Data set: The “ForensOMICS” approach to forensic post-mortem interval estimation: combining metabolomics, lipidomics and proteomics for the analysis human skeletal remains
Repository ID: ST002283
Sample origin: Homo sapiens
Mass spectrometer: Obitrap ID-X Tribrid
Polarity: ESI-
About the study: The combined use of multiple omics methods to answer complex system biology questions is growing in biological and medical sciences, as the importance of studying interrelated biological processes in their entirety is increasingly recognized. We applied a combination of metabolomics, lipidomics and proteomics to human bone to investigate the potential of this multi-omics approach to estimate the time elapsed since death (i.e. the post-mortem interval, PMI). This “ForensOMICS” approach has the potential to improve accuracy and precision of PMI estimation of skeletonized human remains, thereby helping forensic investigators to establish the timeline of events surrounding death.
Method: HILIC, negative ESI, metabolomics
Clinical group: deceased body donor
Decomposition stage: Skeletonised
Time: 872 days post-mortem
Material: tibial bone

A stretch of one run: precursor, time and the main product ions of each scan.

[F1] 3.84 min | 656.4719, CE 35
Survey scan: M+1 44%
82.9132 98
109.9127 93
116.0799 100
118.9928 75
257.2549 94
379.7209 83
447.7826 77
489.6943 88
542.1348 76

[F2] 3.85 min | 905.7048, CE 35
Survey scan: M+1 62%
99.0132 1
121.1154 1
139.1120 2
146.1080 2
148.0857 2
171.1015 7
173.9966 2
174.9673 2
197.1164 2
207.0106 2
211.1322 5
229.1441 2
281.2468 27
293.2105 11
303.7446 2
311.2209 55
322.1327 2
329.2315 9
343.0743 2
391.3698 3
394.1523 2
487.0692 2
593.4753 11
623.4503 26
641.4649 3
905.7050 100

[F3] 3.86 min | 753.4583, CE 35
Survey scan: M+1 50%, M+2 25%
92.0898 4
100.9330 78
101.9007 4
110.0608 5
110.1206 5
113.9805 6
115.9200 55
125.0866 8
127.1531 5
127.9001 5
137.9182 6
152.0965 6
158.9746 100
253.2157 9
288.9450 8
338.9149 8
391.1834 8
455.4407 10
473.3538 8

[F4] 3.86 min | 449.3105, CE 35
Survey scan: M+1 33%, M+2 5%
83.0496 19
107.0665 15
121.0656 19
125.1000 20
127.0394 42
139.0754 43
161.1592 17
207.7870 18
256.7599 15
281.2477 42
341.3043 19
378.8424 18
407.3513 100

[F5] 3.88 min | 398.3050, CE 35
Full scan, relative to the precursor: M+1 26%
78.0510 7
79.1109 6
81.8664 8
116.0501 28
120.0246 8
124.9997 8
265.7324 8
280.2115 9
282.2763 8
352.2997 18
398.3045 100

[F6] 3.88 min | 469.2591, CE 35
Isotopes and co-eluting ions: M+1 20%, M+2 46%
83.9563 26
112.1117 35
123.0104 27
140.1173 26
183.2250 29
220.9431 25
228.8885 27
235.0796 25
280.7071 31
333.0715 68
357.2156 30
423.1221 100
427.4030 24

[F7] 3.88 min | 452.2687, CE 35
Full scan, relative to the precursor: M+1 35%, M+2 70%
105.0239 96
117.0503 100
201.8637 96
207.1706 86
419.6706 92

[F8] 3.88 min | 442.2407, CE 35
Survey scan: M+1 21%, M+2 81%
104.1355 95
164.8224 97
185.8369 84
186.1432 82
302.0040 80
342.3400 100

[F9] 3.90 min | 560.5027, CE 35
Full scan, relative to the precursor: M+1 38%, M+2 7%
112.9848 1
298.2737 14
400.1024 1
516.5127 1
560.5029 100

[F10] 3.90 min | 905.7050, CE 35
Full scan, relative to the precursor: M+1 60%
125.0496 1
125.0608 1
125.1399 2
139.1124 2
153.8528 1
171.1016 13
197.1171 2
198.0920 2
201.1118 2
211.1327 6
244.9019 2
275.2007 2
281.2469 32
293.2105 14
311.2210 66
329.2314 14
398.7839 2
425.4412 2
489.2113 2
509.2356 2
517.7322 2
559.9607 2
593.4763 11
606.3994 2
623.4504 27
905.7044 100

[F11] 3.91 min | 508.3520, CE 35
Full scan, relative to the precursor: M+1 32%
78.9586 44
139.0757 59
140.0113 80
199.1330 30
281.2472 99
286.7070 20
304.9118 34
463.3779 100
465.7574 23

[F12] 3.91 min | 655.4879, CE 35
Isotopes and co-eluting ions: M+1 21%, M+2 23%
109.8992 84
195.2388 73
196.7783 85
281.2473 100
284.0003 79
322.6710 76
366.8008 76
401.0995 76
599.5640 83

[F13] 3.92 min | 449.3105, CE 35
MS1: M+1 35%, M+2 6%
100.9182 32
155.8344 39
246.8829 45
281.2464 100
294.1850 31
390.1177 35

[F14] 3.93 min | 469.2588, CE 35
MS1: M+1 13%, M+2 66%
216.1259 44
333.0716 100
423.1213 98
447.9073 38

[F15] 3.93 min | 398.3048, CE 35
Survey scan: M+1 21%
80.9584 7
82.0494 8
116.0499 22
144.0450 8
199.2414 9
233.0744 8
235.2870 10
290.9184 9
352.2986 13
398.3047 100

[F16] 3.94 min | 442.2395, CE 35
112.8968 78
223.7506 78
231.9515 81
279.3073 100
314.6574 91
340.9154 91
358.8029 91

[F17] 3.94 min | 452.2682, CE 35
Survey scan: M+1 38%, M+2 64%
119.9311 79
254.2192 100
308.8972 71

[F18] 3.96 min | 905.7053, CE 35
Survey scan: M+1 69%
99.0745 1
104.0417 2
114.9438 2
115.8632 2
131.1142 2
171.1014 13
184.1514 2
211.1331 5
279.2308 4
281.2469 32
293.2103 9
311.2208 58
329.2314 14
476.6714 2
492.7694 3
537.2089 3
573.4504 3
593.4753 13
623.4500 30
905.7042 100

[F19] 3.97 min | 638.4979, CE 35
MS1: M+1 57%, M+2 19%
99.3288 8
107.2179 8
125.4946 7
136.5425 9
153.2324 9
172.6122 8
173.4013 46
173.4108 57
212.4525 8
281.2474 100
295.2265 10
574.4808 9

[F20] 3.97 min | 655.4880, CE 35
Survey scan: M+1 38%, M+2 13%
130.0959 82
155.8762 66
200.9831 71
239.7651 67
240.8590 73
281.2470 100
291.1154 66
405.7534 70
501.6093 66
571.0774 74

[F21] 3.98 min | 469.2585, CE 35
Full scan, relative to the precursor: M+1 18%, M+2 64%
96.0434 50
206.1621 49
333.0714 100
423.1219 71
443.8357 41
455.0593 46

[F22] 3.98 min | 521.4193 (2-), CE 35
112.9850 31
120.7053 10
147.2809 12
147.2907 15
147.2988 17
147.3081 33
147.3186 25
147.3291 12
147.3370 14
162.1078 10
166.8279 8
173.4021 45
173.4113 25
177.2956 12
180.9722 13
190.5754 9
194.1812 9
197.0691 8
227.2003 71
235.2167 10
248.8983 19
248.9591 37
250.0329 10
261.9664 12
281.2474 20
293.2107 45
294.8223 10
311.2206 44
316.9459 15
343.7815 10
365.0029 11
384.8747 11
396.8254 11
521.4194 100
711.7676 11
1039.8909 13

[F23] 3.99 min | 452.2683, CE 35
73.0004 84
82.9701 97
119.9518 82
122.1432 80
125.0933 88
211.9064 87
326.8947 82
368.4077 76
376.0793 91
379.7112 80
399.4347 100
404.7952 86

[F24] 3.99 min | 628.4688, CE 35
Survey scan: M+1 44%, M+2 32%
94.9764 56
111.9521 52
164.1516 50
237.8426 51
277.8530 59
428.9391 55
472.0692 52
477.6506 58
560.5038 100
595.7885 62

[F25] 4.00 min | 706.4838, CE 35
112.9855 100
125.0261 89
209.0569 71
215.1437 67
271.1952 68
281.2487 86
353.7627 79
386.8078 62
396.3682 68
401.4370 72
436.9770 62
545.1264 73
571.8168 73
637.6385 76

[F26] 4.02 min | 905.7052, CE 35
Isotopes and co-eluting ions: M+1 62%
98.8684 2
108.0516 2
108.9628 2
110.0540 2
115.9581 2
124.9917 2
131.1124 3
171.1014 9
177.1375 3
204.1315 3
210.9795 3
279.2317 5
281.2471 28
283.7597 4
293.2110 9
311.2209 53
329.2319 9
352.6523 3
477.7124 3
573.4509 4
593.4761 12
623.4503 29
676.4751 3
905.7048 100

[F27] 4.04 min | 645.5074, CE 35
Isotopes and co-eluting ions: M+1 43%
212.8590 14
253.1115 13
281.2473 80
294.0606 12
295.2271 25
363.2526 100
462.7285 14
577.4836 18
599.4612 27
645.5085 80

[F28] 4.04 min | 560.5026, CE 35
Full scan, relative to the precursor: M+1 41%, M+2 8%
112.9849 14
298.2735 9
304.1903 11
351.7780 4
433.9207 4
494.2036 5
560.5027 100

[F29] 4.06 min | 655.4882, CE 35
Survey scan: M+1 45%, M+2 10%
109.0352 65
281.2478 100
326.8216 87
328.1430 85
480.2931 85
515.4609 88
560.9252 95

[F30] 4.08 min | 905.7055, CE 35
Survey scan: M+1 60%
102.1148 2
132.0146 2
171.1017 11
196.7781 3
211.1322 4
275.2007 4
281.2470 31
293.2108 12
311.2209 62
329.2310 14
442.8478 3
593.4758 10
623.4504 37
652.0383 3
879.7851 4
905.7047 100
